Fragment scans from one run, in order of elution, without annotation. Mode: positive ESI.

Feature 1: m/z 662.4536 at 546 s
strong (>30%): 89.065 115.081 117.095 133.091 175.136 233.178 389.252 659.432 659.767 660.101
medium (5-30%): 99.087 108.090 144.084 435.258 505.327 563.379 609.379 660.436

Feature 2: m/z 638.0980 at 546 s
strong (>30%): 87.049 103.045 117.095 175.139 635.083 635.145 635.414
medium (5-30%): 89.065 99.087 255.165 363.168 389.254 421.206 447.294 563.378 621.420 634.744 636.146

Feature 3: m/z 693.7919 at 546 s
strong (>30%): 693.789
medium (5-30%): 99.086 117.095 133.089 144.081 157.126 175.137 177.118 233.178 389.258 447.293 477.295 505.339 563.378 621.412 691.456 691.766 692.085

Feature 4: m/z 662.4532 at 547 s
strong (>30%): 87.049 89.065 99.086 115.080 117.095 133.090 157.128 175.137 177.116 403.255 447.294 505.336 579.370 637.418 651.426 659.434 659.770 660.086

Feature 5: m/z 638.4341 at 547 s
strong (>30%): 87.049 99.085 117.096 175.136 331.214 389.254 447.298 505.337 621.417 634.750 635.086 635.154 635.421
medium (5-30%): 133.091 157.127 483.290 563.383 617.403

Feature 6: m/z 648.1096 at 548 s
strong (>30%): 87.050 99.086 115.080 117.096 133.090 144.082 175.138 233.178 389.246 419.261 447.291 505.335 644.759 645.092 645.430
medium (5-30%): 89.065 157.126 177.117

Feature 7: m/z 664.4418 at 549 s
strong (>30%): 664.438
medium (5-30%): 89.064 99.086 117.096 133.090 175.138 233.181 389.253 447.297 491.308 505.335 563.373 621.418
weak (<5%): 331.211 433.273 495.278 609.743 661.425

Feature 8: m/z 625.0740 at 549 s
strong (>30%): 625.072
medium (5-30%): 87.049 99.086 117.096 175.138 223.069 233.179 331.213 355.077 371.239 389.252 447.294 505.335 563.380 609.347 621.416 622.036 623.039

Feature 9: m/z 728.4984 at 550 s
strong (>30%): 728.499
medium (5-30%): 117.095 175.137 389.250 447.294 505.335 563.378 621.420
weak (<5%): 99.084 115.080 133.091 157.127 186.128 233.178 313.201 331.212 622.425 679.466

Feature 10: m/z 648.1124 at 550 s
strong (>30%): 99.086 117.096 175.137 389.249 447.294 505.330 563.377 625.375 644.758
medium (5-30%): 87.050 89.065 133.090 233.178 331.213 393.210 440.269 645.090 645.428

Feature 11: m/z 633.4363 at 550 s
strong (>30%): 115.080 117.096 133.091 166.094 175.138 177.117 233.179 389.250 447.292 505.333 507.314 563.366 621.413 630.076 630.419 630.745 631.422 631.913

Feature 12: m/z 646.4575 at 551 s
strong (>30%): 115.080 117.096 133.089 177.114 389.252 447.295 505.337 527.337 563.378 625.385 642.912 643.389 644.087 644.422 644.755
medium (5-30%): 469.293 567.337 621.414

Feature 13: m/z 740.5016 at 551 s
strong (>30%): 89.065 99.085 115.079 117.095 133.091 144.080 157.127 175.138 233.179 380.251 389.250 438.294 447.278 467.313 682.797 683.134 737.496 738.508

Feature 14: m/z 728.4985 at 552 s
strong (>30%): 728.498
medium (5-30%): 117.096 175.137 389.254 447.294 505.334 563.375 621.416
weak (<5%): 87.050 99.084 133.090 157.108 157.125 186.130 233.180 331.207 622.420 679.455

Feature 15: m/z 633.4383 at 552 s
strong (>30%): 87.050 99.086 117.095 133.091 157.128 175.139 233.176 331.212 389.254 407.222 447.292 505.333 563.379 621.424 630.080 630.414 631.405 631.909

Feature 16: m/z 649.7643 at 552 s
strong (>30%): 649.763
medium (5-30%): 117.095 175.137 313.201 371.244 389.253 393.210 447.296 451.253 469.297 498.320 505.330 527.333 563.377 567.331 621.419 625.379 647.729

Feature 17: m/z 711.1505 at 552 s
strong (>30%): 89.065 99.085 115.080 117.096 133.090 144.083 157.126 175.136 177.116 233.175 651.423 708.129 708.468 708.800 709.468
medium (5-30%): 377.218 432.272 653.769

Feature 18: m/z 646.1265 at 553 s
strong (>30%): 447.295 644.084 644.416
medium (5-30%): 99.086 117.096 175.137 177.116 313.204 389.255 393.208 505.331 506.342 556.355 563.372 621.418 625.380 643.059 643.407

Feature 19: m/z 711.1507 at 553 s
strong (>30%): 87.050 89.065 99.085 115.079 117.095 133.089 157.128 175.137 177.116 233.177 707.793 708.129 708.464
medium (5-30%): 363.199 505.334 579.366 667.427 695.461

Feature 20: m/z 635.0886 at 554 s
strong (>30%): 635.088
medium (5-30%): 87.050 99.085 117.095 133.091 175.136 233.181 331.211 349.183 389.251 447.292 505.331 563.378 581.353 621.409 632.413
weak (<5%): 418.258 633.062

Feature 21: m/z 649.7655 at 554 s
strong (>30%): 649.763
medium (5-30%): 117.095 157.126 175.137 313.198 389.252 393.208 440.268 447.294 505.335 563.373 614.392 621.419 647.424 648.062
weak (<5%): 331.210 371.236 448.296

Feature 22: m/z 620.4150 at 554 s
strong (>30%): 620.413
medium (5-30%): 117.095 133.091 175.138 331.210 363.203 389.253 447.296 454.286 505.335 512.330 563.379 595.373 617.396
weak (<5%): 99.086 313.200 371.241 425.258

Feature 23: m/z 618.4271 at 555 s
strong (>30%): 99.085 117.096 133.090 175.136 186.128 233.178 305.161 313.198 363.206 389.249 425.263 447.292 479.279 505.335 563.380 595.370 615.071 615.417

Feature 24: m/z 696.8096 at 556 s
strong (>30%): 99.085 117.096 133.091 157.127 175.137 177.118 389.248 447.293 505.334 681.445 693.453
medium (5-30%): 115.081 166.093 463.290 535.352 679.462 693.785 694.123

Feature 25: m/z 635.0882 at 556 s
strong (>30%): 635.088
medium (5-30%): 87.051 99.086 117.096 133.091 233.179 331.210 349.184 389.248 447.292 505.334 563.375 621.421 632.425 632.929 633.429
weak (<5%): 175.137 505.819

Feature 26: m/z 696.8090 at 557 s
strong (>30%): 87.050 89.065 99.086 115.080 117.095 133.092 157.126 175.137 177.117 233.178 389.251 447.296 505.334 549.361 563.375 693.121 693.458 693.790

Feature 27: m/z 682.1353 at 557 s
strong (>30%): 99.086 117.096 133.091 157.127 175.136 177.117 391.234 405.246 446.288 447.290 505.342 609.376 651.430 667.422 678.776 679.111 679.436 679.946

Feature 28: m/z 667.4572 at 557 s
strong (>30%): 87.049 99.086 117.095 133.090 175.136 177.116 664.100 664.439 664.775
medium (5-30%): 233.176 361.220 389.255 405.247 447.290 565.357 623.403 646.427 665.111

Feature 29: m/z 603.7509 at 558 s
strong (>30%): 87.050 99.086 117.097 157.125 175.136 233.181 313.201 319.174 331.212 377.216 389.252 447.294 505.334 551.343 563.372 600.388 600.727 601.064

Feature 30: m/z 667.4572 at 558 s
strong (>30%): 87.049 89.064 99.086 117.095 133.089 157.125 175.137 177.116 233.178 419.267 447.288 621.413 651.427 664.104 664.436 664.770 665.107 665.448

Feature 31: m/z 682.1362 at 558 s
strong (>30%): 89.065 99.086 115.079 117.097 133.091 175.137 177.115 389.255 447.295 505.330 563.372 678.780 679.118 679.457 680.453
medium (5-30%): 433.274 621.420 679.940

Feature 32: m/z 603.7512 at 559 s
strong (>30%): 115.080 117.095 175.137 313.204 331.212 389.251 432.277 447.294 505.336 551.345 563.383 600.391 600.729 601.066
medium (5-30%): 157.108 371.239 377.218 601.474

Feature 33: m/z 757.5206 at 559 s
strong (>30%): 757.521
medium (5-30%): 117.096 157.126 175.137 186.129 233.177 389.253 447.295 505.337 563.376 621.418 679.461 737.503
weak (<5%): 99.085 133.091 157.108 331.210 564.379

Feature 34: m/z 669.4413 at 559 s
strong (>30%): 669.439
medium (5-30%): 87.049 99.086 115.081 117.096 133.090 175.137 177.116 313.202 389.250 447.289 505.337 563.373 651.425 666.088 666.430
weak (<5%): 419.264 621.425

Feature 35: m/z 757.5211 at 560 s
strong (>30%): 757.522
medium (5-30%): 117.096 175.137 233.177 389.252 447.295 505.337 563.377 621.422 679.463 737.506
weak (<5%): 87.049 99.085 157.107 157.127 186.129 331.215 564.380

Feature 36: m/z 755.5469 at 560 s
strong (>30%): 99.086 117.096 157.108 157.127 175.138 186.127 233.178 313.201 389.254 447.296 505.337 563.377 621.419 679.461 737.504
medium (5-30%): 115.081 371.242 752.494

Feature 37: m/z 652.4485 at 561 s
strong (>30%): 87.049 89.065 99.085 115.081 117.095 133.088 157.129 175.137 233.179 389.252 447.285 505.331 521.331 639.392 649.428 649.765 650.104 650.426

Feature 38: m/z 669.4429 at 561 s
strong (>30%): 669.444
medium (5-30%): 87.049 99.086 117.096 133.091 157.127 175.136 313.204 331.212 389.253 393.212 440.274 447.296 498.313 505.338 527.327 563.376 621.422

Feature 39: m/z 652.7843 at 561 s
strong (>30%): 99.086 115.080 117.096 133.090 157.127 175.135 389.253 447.289 505.333 563.381 581.351 621.423 639.397 649.427 649.764 650.428
medium (5-30%): 89.065 449.273

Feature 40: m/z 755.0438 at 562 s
strong (>30%): 115.080 117.096 175.137 186.129 233.177 389.254 447.294 505.337 563.379 621.423 737.503
medium (5-30%): 99.086 108.091 157.109 157.125 679.465 732.482 751.819

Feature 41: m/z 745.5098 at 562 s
strong (>30%): 99.085 117.095 133.089 157.127 175.137 177.116 233.178 389.253 447.294 505.331 563.377 621.417 679.464 737.503 742.493 745.512
medium (5-30%): 87.049 115.079

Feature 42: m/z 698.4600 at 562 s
strong (>30%): 698.458
medium (5-30%): 87.049 117.096 175.138 447.299 505.334 695.969 696.221 696.463 696.727
weak (<5%): 99.086 133.090 177.117 389.252 426.259 563.384 655.398 675.453

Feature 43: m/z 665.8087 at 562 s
strong (>30%): 117.096 447.296 663.436 663.769 664.102
medium (5-30%): 87.050 99.086 115.082 157.127 175.137 177.116 313.201 389.254 505.336 563.377 621.415 625.377 662.733

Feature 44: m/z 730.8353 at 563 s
strong (>30%): 87.049 89.065 99.085 115.080 117.096 133.090 157.127 175.137 233.179 727.477 727.815 728.147 728.496 729.002
medium (5-30%): 177.119 505.332 725.466 727.995

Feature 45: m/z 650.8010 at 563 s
strong (>30%): 117.096 175.137 389.250 447.294 505.335 563.378 621.416 648.437 648.694 648.760 649.094
medium (5-30%): 99.085 133.091 331.208 418.261 639.387 647.722 648.060

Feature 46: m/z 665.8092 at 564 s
strong (>30%): 663.435 663.768 664.101
medium (5-30%): 87.051 117.095 133.091 157.127 175.138 371.240 389.253 393.214 447.296 505.338 563.376 621.421 639.762 640.094 662.743

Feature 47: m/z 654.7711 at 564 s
strong (>30%): 654.772
medium (5-30%): 89.065 117.096 133.090 157.127 175.139 233.178 313.200 349.187 389.251 407.229 447.295 476.301 505.334 534.345 563.368 621.413 639.394

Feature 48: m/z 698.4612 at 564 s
strong (>30%): 698.456
medium (5-30%): 87.050 117.096 133.091 175.138 447.297 505.338 695.469 695.967 696.224 696.467 696.727
weak (<5%): 89.064 115.080 157.128 389.246 563.372 639.426

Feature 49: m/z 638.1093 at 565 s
strong (>30%): 87.050 117.095 133.090 157.125 175.136 331.215 363.203 389.253 447.295 505.334 563.376 595.357 621.417 634.750 635.088 635.421 635.662 635.918

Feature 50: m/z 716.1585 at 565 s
strong (>30%): 89.066 99.085 115.080 117.095 133.090 157.126 175.137 177.116 233.179 349.188 391.234 403.252 653.409 667.422 712.469 712.809 713.137 713.473

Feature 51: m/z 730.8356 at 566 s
strong (>30%): 99.085 115.081 117.096 133.090 157.128 175.137 177.118 233.180 389.249 447.295 505.335 563.378 727.141 727.474 727.809 728.147 728.491 728.998

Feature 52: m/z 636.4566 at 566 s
strong (>30%): 117.096 175.137 313.201 389.256 447.295 505.333 563.374 621.417 634.078 634.418 634.752
medium (5-30%): 87.050 233.178 371.244 454.286 512.327 537.329 595.368

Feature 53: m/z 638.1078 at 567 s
strong (>30%): 87.049 115.080 117.096 175.138 389.251 447.293 505.335 537.323 563.377 621.422 634.752 635.086 635.411 635.661
medium (5-30%): 313.202 421.240 479.284 595.368

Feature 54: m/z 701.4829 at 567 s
strong (>30%): 698.454 698.955 699.456
medium (5-30%): 87.050 89.065 99.086 117.095 133.091 157.127 175.136 177.116 233.177 389.248 419.265 447.292 698.130 698.793 699.958

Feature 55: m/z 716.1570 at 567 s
strong (>30%): 87.049 89.065 99.086 115.080 117.096 133.090 157.127 175.136 177.117 447.290 505.331 563.373 712.462 712.799 713.133 713.466
medium (5-30%): 389.251 621.424

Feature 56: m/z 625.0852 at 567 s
strong (>30%): 625.084
medium (5-30%): 117.095 133.090 175.137 389.254 403.251 432.270 447.293 461.293 505.334 563.379 609.384 621.418 622.029
weak (<5%): 233.175 313.201 371.241 490.317

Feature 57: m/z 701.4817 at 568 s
strong (>30%): 117.096 698.455 698.955 699.454
medium (5-30%): 89.065 99.086 115.080 133.091 157.127 175.137 233.178 389.250 419.262 447.288 491.314 698.123 698.796 699.954

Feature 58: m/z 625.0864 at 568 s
strong (>30%): 625.083
medium (5-30%): 117.095 175.137 313.204 377.217 389.253 447.294 505.339 563.373 609.385 621.418 622.032
weak (<5%): 233.176 371.246 409.266 432.270 435.259 490.317

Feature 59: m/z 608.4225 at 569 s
strong (>30%): 87.049 99.085 117.096 157.127 175.136 331.212 333.190 389.253 447.293 505.333 507.314 563.378 565.359 605.403 605.741
medium (5-30%): 233.175 313.203 352.216

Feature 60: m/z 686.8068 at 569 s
strong (>30%): 89.065 115.079 117.095 133.090 157.126 175.138 177.117 233.178 447.290 505.333 563.369 651.428 683.448 683.787 684.119 684.455 684.961 685.210

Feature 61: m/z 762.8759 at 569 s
strong (>30%): 99.086 115.080 117.096 175.137 186.128 233.178 389.253 409.271 438.290 447.294 467.308 496.331 505.334 525.352 563.377 621.421 679.460 737.500

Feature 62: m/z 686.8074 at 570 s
strong (>30%): 87.049 89.067 99.086 117.095 133.090 157.125 175.137 233.179 389.248 447.291 505.330 621.418 679.459 683.447 683.786 684.122 684.959 685.213

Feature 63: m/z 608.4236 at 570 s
strong (>30%): 117.096 157.127 175.137 186.128 313.203 389.253 391.229 439.283 447.296 449.276 505.336 507.314 563.379 565.358 605.070 605.402
medium (5-30%): 87.050 468.303

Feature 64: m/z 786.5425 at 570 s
strong (>30%): 786.542
medium (5-30%): 117.096 175.137 186.128 389.253 447.295 505.338 563.377 621.422 679.462 737.503
weak (<5%): 157.109 157.125 215.148 233.179 371.241 622.424 680.462

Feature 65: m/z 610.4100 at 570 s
strong (>30%): 610.410
medium (5-30%): 117.095 175.139 389.250 439.284 447.298 505.342
weak (<5%): 87.049 313.201 371.243 380.246 391.231 410.258 449.272 468.299 497.319 507.318 565.356

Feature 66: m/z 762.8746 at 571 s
strong (>30%): 117.096 133.090 157.126 175.137 186.128 233.179 389.253 409.268 438.289 447.296 467.310 496.333 505.335 525.355 563.378 621.420 679.463 737.503

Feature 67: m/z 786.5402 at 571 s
strong (>30%): 786.541
medium (5-30%): 117.095 175.137 389.253 447.295 505.337 563.377 621.420 679.458
weak (<5%): 157.109 157.126 186.128 233.177 313.202 331.213 622.424 737.503 764.525

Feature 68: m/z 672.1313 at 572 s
strong (>30%): 87.049 99.087 115.080 117.096 157.126 175.136 233.177 389.249 446.285 447.292 505.336 563.378 621.413 668.779 669.113 669.436 669.939 670.435

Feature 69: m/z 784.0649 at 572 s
strong (>30%): 117.096 175.137 389.253 447.294 505.337 563.377 780.849 781.184 781.517 781.852
medium (5-30%): 115.080 157.109 186.128 233.178 621.420 679.457 737.503 782.184

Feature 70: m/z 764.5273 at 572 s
strong (>30%): 764.530
medium (5-30%): 117.096 157.126 175.137 186.129 233.178 389.253 409.270 438.291 438.792 447.295 467.312 496.332 525.353 554.373 621.420 679.461 737.502

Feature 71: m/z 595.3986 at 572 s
strong (>30%): 595.400
medium (5-30%): 389.252 447.292 505.339
weak (<5%): 117.096 142.944 175.136 233.175 331.212 371.243 405.244 417.264 446.289 463.291 477.304 562.375 563.372 579.373

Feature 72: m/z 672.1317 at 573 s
strong (>30%): 89.066 99.085 115.079 117.095 133.090 157.125 175.137 233.178 389.250 447.292 505.329 563.373 621.419 639.398 668.777 669.109 669.436 669.935

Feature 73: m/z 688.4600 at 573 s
strong (>30%): 688.458
medium (5-30%): 117.096 133.090 157.126 175.137 389.251 393.211 411.246 440.270 447.292 505.335 563.375 621.420 679.463 684.965 685.214 685.460 685.713

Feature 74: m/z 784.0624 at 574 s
strong (>30%): 117.095 175.137 389.252 447.295 505.336 563.378 621.419 780.848 781.184 781.520 781.847
medium (5-30%): 157.107 157.125 186.127 233.180 679.462 737.499 764.528

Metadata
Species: Mus musculus
MS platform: impact
Study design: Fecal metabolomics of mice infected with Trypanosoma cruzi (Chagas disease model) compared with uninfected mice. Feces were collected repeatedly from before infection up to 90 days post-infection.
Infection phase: pre
Material: feces
Time: day 0 post-infection
Health: Chagas disease (infected)
Method: LC-MS C18 positive ESI, maXis Impact
Latitude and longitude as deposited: 32.84 N, 117.26 W
Treatment: Trypanosoma cruzi infection (CL+Luc)
Extract: 50% methanol
